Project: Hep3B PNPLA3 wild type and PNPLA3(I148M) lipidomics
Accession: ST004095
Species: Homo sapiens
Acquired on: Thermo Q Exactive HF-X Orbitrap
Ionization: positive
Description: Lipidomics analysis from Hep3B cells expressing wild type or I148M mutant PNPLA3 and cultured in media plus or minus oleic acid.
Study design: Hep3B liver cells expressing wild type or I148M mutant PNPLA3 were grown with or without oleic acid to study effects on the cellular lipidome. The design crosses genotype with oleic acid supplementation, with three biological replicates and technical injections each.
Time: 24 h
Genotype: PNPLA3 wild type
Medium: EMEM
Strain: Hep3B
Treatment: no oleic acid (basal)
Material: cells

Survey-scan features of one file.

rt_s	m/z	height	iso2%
49	240.1804	7.3e5	-
52	261.1307	7.1e6	-
52	226.9514	3.0e6	-
52	305.1568	1.7e6	-
52	258.1100	7.3e5	-
52	294.9388	6.7e5	-
52	268.1038	6.6e5	-
52	362.9260	6.2e5	-
52	283.1749	6.0e5	-
52	202.1801	5.9e5	-
53	414.3363	2.7e6	5
53	239.1487	2.3e6	-
53	256.1753	1.4e6	-
53	300.2014	8.8e5	-
53	344.2276	7.3e5	-
54	212.1181	1.5e6	-
54	213.1096	1.2e6	-
54	201.1096	9.8e5	-
54	231.1201	8.8e5	-
54	275.1463	8.6e5	-
54	245.1358	6.9e5	-
55	356.1852	7.4e5	-
55	241.1044	6.8e5	-
56	401.3264	1.6e6	-
56	271.1513	1.2e6	-
56	400.3188	1.0e6	-
56	243.1201	9.8e5	-
56	212.1491	7.9e5	-
56	285.1306	6.5e5	-
57	257.1357	5.5e6	2
57	233.0783	1.5e6	-
57	431.0945	8.9e5	-
57	284.1180	7.9e5	-
57	431.2061	7.0e5	-
58	398.3413	7.4e6	4
58	229.1409	4.8e6	-
58	331.2086	2.8e6	-
58	251.1851	2.0e6	-
58	225.1385	1.2e6	-
58	315.1775	8.7e5	-
58	448.2326	7.9e5	-
58	252.1803	7.2e5	-
58	326.2534	6.6e5	-
58	235.1539	6.6e5	-
59	439.3527	1.4e6	-
59	277.1280	1.4e6	-
59	224.1854	1.4e6	23
59	269.1357	1.0e6	-
59	294.1544	9.7e5	-
59	309.2268	8.8e5	-
59	446.2170	6.2e5	-
60	261.1095	5.8e6	-
60	207.1590	2.0e6	-
60	429.1905	9.8e5	-
60	252.2166	8.5e5	-
62	322.1857	2.0e6	-
62	264.1803	6.1e5	-
63	273.0907	9.2e5	-
63	259.1227	8.2e5	-
63	306.2899	6.4e5	-
63	247.1539	6.4e5	-
64	228.1956	1.5e6	-
64	317.1356	1.3e6	-
64	297.1328	7.0e5	-
64	239.1276	6.9e5	-
65	318.1907	1.4e6	-
65	340.2114	1.3e6	-
65	357.9557	8.9e5	-
65	439.1989	6.3e5	-
65	277.1430	6.0e5	-
66	299.1825	2.3e6	-
67	488.2995	4.3e6	-
67	446.2531	1.9e6	-
67	365.3159	1.5e6	-
67	504.2762	1.1e6	-
67	343.2087	1.0e6	-
67	321.2269	9.7e5	-
67	515.3194	6.6e5	-
68	338.2532	2.9e6	-
68	294.2272	1.7e6	-
68	322.2583	1.1e6	-
68	846.4417	9.5e5	-
68	366.2845	9.2e5	-
68	277.2006	7.9e5	-
70	474.2845	5.5e6	-
70	281.1380	5.2e6	-
70	514.3159	2.4e6	-
70	544.3628	1.7e6	-
70	489.3027	1.4e6	-
70	473.2640	1.1e6	-
70	249.2058	9.4e5	-
70	266.2321	6.1e5	-
71	360.1800	3.2e6	-
71	332.1488	2.3e6	-
71	225.1959	1.1e6	-
71	271.1879	6.1e5	-
72	274.2738	3.2e6	-
72	315.1221	1.1e6	-
73	331.2488	1.1e6	-
73	353.0780	8.5e5	-
